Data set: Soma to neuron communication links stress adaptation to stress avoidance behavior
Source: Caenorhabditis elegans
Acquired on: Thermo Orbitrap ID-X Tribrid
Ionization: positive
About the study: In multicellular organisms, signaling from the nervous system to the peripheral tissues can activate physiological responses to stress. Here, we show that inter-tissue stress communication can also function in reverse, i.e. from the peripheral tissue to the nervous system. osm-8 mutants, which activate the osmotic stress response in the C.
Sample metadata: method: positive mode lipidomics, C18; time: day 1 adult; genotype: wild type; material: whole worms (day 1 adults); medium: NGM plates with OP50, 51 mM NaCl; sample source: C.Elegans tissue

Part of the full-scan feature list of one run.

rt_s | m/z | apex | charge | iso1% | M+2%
1050 | 638.5718 | 2.0e6 | 1 | 47 | 10
1050 | 688.5870 | 6.3e5 | 1 | 49 | -
1050 | 762.6005 | 5.8e5 | 1 | 54 | -
1050 | 643.5272 | 5.5e5 | 1 | 53 | -
1050 | 666.6035 | 2.9e5 | - | - | -
1050 | 759.6349 | 2.3e5 | - | - | -
1053 | 769.5870 | 7.4e5 | 1 | 49 | -
1053 | 768.6132 | 3.3e5 | - | - | -
1053 | 885.7028 | 1.8e5 | - | - | -
1053 | 714.6245 | 1.7e5 | - | - | -
1053 | 687.5962 | 1.6e5 | - | - | -
1055 | 620.5976 | 1.2e6 | 1 | 46 | -
1055 | 718.5980 | 1.1e6 | 1 | 52 | -
1055 | 772.6212 | 9.7e5 | 1 | 50 | 15
1055 | 666.5669 | 7.3e5 | 1 | 43 | 11
1055 | 660.5904 | 5.6e5 | - | - | -
1055 | 694.5984 | 3.9e5 | 1 | 54 | -
1055 | 603.5347 | 2.2e5 | - | - | -
1056 | 652.5876 | 7.8e5 | 1 | 44 | -
1056 | 730.5980 | 6.8e5 | 1 | 55 | 61
1056 | 832.2406 | 6.6e5 | - | - | -
1056 | 914.7656 | 6.5e5 | - | - | -
1056 | 886.7336 | 6.5e5 | - | - | -
1056 | 768.5875 | 6.0e5 | - | - | -
1056 | 758.6290 | 4.0e5 | - | - | -
1056 | 856.6787 | 2.4e5 | 1 | 49 | -
1056 | 693.5859 | 1.9e5 | - | - | -
1058 | 664.5877 | 6.8e5 | 1 | 42 | -
1059 | 596.5977 | 2.2e6 | 1 | 43 | -
1059 | 850.6324 | 2.8e5 | - | - | -
1059 | 618.5796 | 2.7e5 | - | - | -
1059 | 692.6172 | 2.2e5 | - | - | -
1061 | 670.6345 | 2.0e6 | - | - | -
1061 | 815.7000 | 1.6e6 | 1 | 53 | 17
1061 | 680.5822 | 1.5e6 | 1 | 41 | -
1061 | 708.6138 | 7.9e5 | 1 | 51 | -
1061 | 798.7181 | 7.9e5 | - | - | -
1061 | 769.6662 | 7.4e5 | - | - | -
1061 | 784.6235 | 6.6e5 | 1 | 55 | 16
1061 | 733.5946 | 5.4e5 | 1 | 51 | -
1061 | 798.6818 | 4.2e5 | - | - | -
1061 | 871.7277 | 3.6e5 | 1 | 61 | -
1061 | 784.7024 | 1.8e5 | - | - | -
1062 | 626.6081 | 1.4e6 | 1 | 41 | -
1062 | 810.5983 | 3.4e5 | 1 | 49 | -
1062 | 780.5876 | 3.4e5 | 1 | 60 | -
1062 | 685.5373 | 2.1e5 | - | - | -
1064 | 826.6319 | 7.8e5 | 1 | 52 | -
1064 | 794.6292 | 1.5e5 | 1 | 58 | -
1065 | 692.5823 | 4.5e5 | - | - | -
1067 | 1246.1989 | 1.6e6 | 1 | 83 | -
1067 | 653.6555 | 1.6e6 | 1 | 45 | -
1067 | 803.6998 | 1.5e6 | 1 | 56 | 16
1067 | 709.7181 | 9.1e5 | 1 | 54 | -
1067 | 725.7130 | 9.1e5 | 1 | 45 | -
1067 | 730.5977 | 4.3e5 | 1 | 58 | -
1067 | 1268.1810 | 3.9e5 | 1 | 100 | -
1067 | 739.7284 | 3.7e5 | - | - | -
1067 | 681.6866 | 3.3e5 | - | - | -
1067 | 819.6669 | 1.6e5 | - | - | -
1068 | 660.5900 | 1.8e6 | 1 | 45 | 8
1068 | 683.6659 | 1.3e6 | 1 | 46 | 10
1068 | 642.5668 | 6.3e5 | - | - | -
1068 | 696.6617 | 5.0e5 | 1 | 34 | -
1068 | 670.5977 | 3.9e5 | 1 | 51 | -
1068 | 480.2803 | 1.7e5 | - | - | -
1070 | 680.6186 | 8.7e5 | 1 | 39 | -
1070 | 657.5427 | 7.5e5 | 1 | 44 | -
1070 | 339.2892 | 2.2e5 | - | - | -
1071 | 654.5668 | 1.1e6 | 1 | 43 | -
1071 | 858.6603 | 1.1e6 | 1 | 62 | -
1071 | 886.6917 | 8.1e5 | 1 | 46 | -
1071 | 886.7340 | 5.9e5 | - | - | -
1071 | 914.7653 | 5.0e5 | - | - | -
1071 | 682.5989 | 4.4e5 | 1 | 52 | -
1071 | 626.5718 | 4.0e5 | 1 | 52 | -
1071 | 586.5406 | 3.8e5 | - | - | -
1073 | 692.6161 | 1.1e6 | 1 | 47 | -
1073 | 715.6922 | 7.0e5 | 1 | 46 | -
1073 | 848.7294 | 6.2e5 | 1 | 30 | -
1074 | 680.5822 | 1.6e6 | 1 | 47 | -
1074 | 640.6241 | 1.3e6 | 1 | 45 | 12
1074 | 611.5719 | 1.2e6 | 1 | 40 | -
1074 | 744.6134 | 9.4e5 | 1 | 57 | -
1074 | 575.5009 | 9.2e5 | 1 | 38 | -
1074 | 708.6140 | 8.1e5 | 1 | 57 | -
1074 | 850.6739 | 6.4e5 | 1 | 40 | -
1074 | 772.6447 | 5.0e5 | 1 | 56 | -
1074 | 810.6809 | 4.3e5 | 1 | 55 | -
1074 | 596.5613 | 4.1e5 | - | - | -
1074 | 873.7507 | 3.3e5 | 1 | 69 | -
1074 | 617.5497 | 2.3e5 | - | - | -
1074 | 750.6607 | 1.8e5 | - | - | -
1076 | 784.6447 | 1.7e5 | - | - | -
1076 | 782.6032 | 1.6e5 | - | - | -
1077 | 844.6786 | 1.5e6 | 1 | 54 | 17
1077 | 756.6134 | 4.7e5 | 1 | 49 | -
1077 | 344.2068 | 2.1e5 | - | - | -
1077 | 318.2275 | 1.6e5 | - | - | -
1079 | 279.1591 | 7.3e5 | 1 | 18 | -
1079 | 362.2174 | 7.2e5 | - | - | -
1079 | 867.6918 | 6.2e5 | 1 | 50 | 15
1079 | 814.6320 | 6.0e5 | 1 | 50 | -
1079 | 406.2435 | 5.4e5 | - | - | -
1079 | 818.6631 | 5.2e5 | 1 | 50 | -
1079 | 346.2224 | 4.8e5 | 1 | 22 | -
1079 | 390.2487 | 4.6e5 | - | - | -
1079 | 678.6030 | 4.4e5 | 1 | 45 | -
1079 | 334.2224 | 3.5e5 | - | - | -
1079 | 593.5980 | 3.2e5 | - | - | -
1079 | 352.2330 | 3.2e5 | - | - | -
1079 | 320.2068 | 2.6e5 | - | - | -
1079 | 316.2118 | 2.3e5 | - | - | -
1079 | 374.2174 | 2.0e5 | - | - | -
1079 | 300.1805 | 1.9e5 | - | - | -
1079 | 304.2118 | 1.5e5 | - | - | -
1080 | 860.7179 | 1.9e6 | 1 | 59 | 15
1080 | 364.2330 | 5.7e5 | - | - | -
1080 | 350.2173 | 5.0e5 | - | - | -
1080 | 404.2642 | 4.6e5 | - | - | -
1080 | 408.2592 | 4.6e5 | 1 | 18 | -
1080 | 376.2330 | 4.0e5 | - | - | -
1080 | 882.6986 | 3.9e5 | - | - | -
1080 | 306.1911 | 3.4e5 | - | - | -
1080 | 302.1962 | 3.0e5 | - | - | -
1080 | 332.2068 | 2.9e5 | - | - | -
1080 | 348.2381 | 2.9e5 | - | - | -
1080 | 446.2748 | 2.7e5 | - | - | -
1080 | 402.2486 | 2.4e5 | - | - | -
1080 | 290.1962 | 2.0e5 | - | - | -
1080 | 294.1911 | 1.9e5 | - | - | -
1080 | 330.2275 | 1.7e5 | - | - | -
1082 | 702.6030 | 4.3e5 | - | - | -
1082 | 636.5928 | 3.8e5 | - | - | -
1083 | 877.7365 | 7.2e5 | 1 | 52 | 16
1085 | 674.6056 | 1.8e6 | 1 | 47 | -
1085 | 711.5533 | 4.8e5 | 1 | 47 | -
1086 | 734.6294 | 1.2e6 | 1 | 46 | -
1086 | 622.6133 | 1.1e6 | - | - | -
1086 | 666.6031 | 6.0e5 | 1 | 55 | -
1086 | 744.6127 | 5.0e5 | 1 | 56 | -
1086 | 698.6850 | 3.3e5 | - | - | -
1086 | 393.2910 | 1.9e5 | - | - | -
1088 | 756.6132 | 2.0e6 | 1 | 49 | -
1088 | 568.5663 | 4.1e5 | 1 | 43 | -
1088 | 785.6473 | 2.5e5 | - | - | -
1089 | 749.5475 | 1.8e6 | 1 | 53 | -
1089 | 727.5658 | 1.7e6 | 1 | 55 | -
1089 | 785.6189 | 9.5e5 | 1 | 57 | -
1089 | 770.6083 | 5.3e5 | 1 | 62 | -
1089 | 645.5428 | 5.1e5 | 1 | 41 | -
1089 | 551.5762 | 5.0e5 | - | - | -
1089 | 814.6707 | 4.2e5 | 1 | 65 | -
1089 | 533.5656 | 3.5e5 | - | - | -
1089 | 668.6193 | 3.1e5 | 1 | 48 | -
1089 | 568.6025 | 2.4e5 | - | - | -
1091 | 684.6497 | 1.6e6 | - | - | -
1091 | 770.6865 | 9.5e5 | - | - | -
1091 | 842.7075 | 9.2e5 | 1 | 56 | -
1091 | 632.5950 | 7.6e5 | - | - | -
1091 | 697.7177 | 6.3e5 | 1 | 68 | -
1091 | 824.6137 | 3.9e5 | - | - | -
1091 | 711.7337 | 3.0e5 | - | - | -
1091 | 678.6390 | 2.3e5 | - | - | -
1093 | 694.5976 | 1.9e6 | 1 | 48 | -
1093 | 696.6141 | 1.7e6 | 1 | 51 | -
1093 | 600.5561 | 1.5e6 | 1 | 44 | -
1093 | 680.5817 | 8.6e5 | - | - | -
1093 | 738.6603 | 6.6e5 | 1 | 51 | -
1093 | 673.5375 | 5.1e5 | - | - | -
1093 | 614.5720 | 4.2e5 | - | - | -
1093 | 640.6233 | 3.5e5 | - | - | -
1093 | 394.2435 | 1.5e5 | - | - | -
1094 | 647.4300 | 6.3e5 | - | - | -
1094 | 448.2905 | 6.1e5 | - | - | -
1094 | 778.6126 | 4.6e5 | 1 | 65 | 15
1094 | 392.2644 | 3.7e5 | - | - | -
1094 | 770.6287 | 3.2e5 | - | - | -
1094 | 434.2748 | 2.6e5 | - | - | -
1094 | 434.2384 | 2.0e5 | - | - | -
1094 | 432.2592 | 1.9e5 | - | - | -
1094 | 332.2432 | 1.7e5 | - | - | -
1094 | 870.6937 | 1.7e5 | - | - | -
1094 | 534.3272 | 1.6e5 | - | - | -
1096 | 859.7255 | 1.5e6 | 1 | 56 | 21
1096 | 723.7333 | 7.2e5 | 1 | 57 | -
1096 | 714.6242 | 4.1e5 | 1 | 36 | -
1096 | 832.6783 | 3.7e5 | - | - | -
1096 | 438.2697 | 2.7e5 | - | - | -
1096 | 695.7025 | 2.4e5 | - | - | -
1096 | 466.2645 | 2.3e5 | - | - | -
1096 | 466.3010 | 2.1e5 | - | - | -
1096 | 462.2697 | 2.0e5 | - | - | -
1096 | 494.2959 | 2.0e5 | - | - | -
1096 | 433.2542 | 1.9e5 | - | - | -
1096 | 858.6603 | 1.9e5 | - | - | -
1096 | 368.2279 | 1.7e5 | - | - | -
1096 | 363.2208 | 1.6e5 | - | - | -
1097 | 710.6766 | 1.8e6 | - | - | -
1097 | 709.7177 | 1.7e6 | 1 | 50 | -
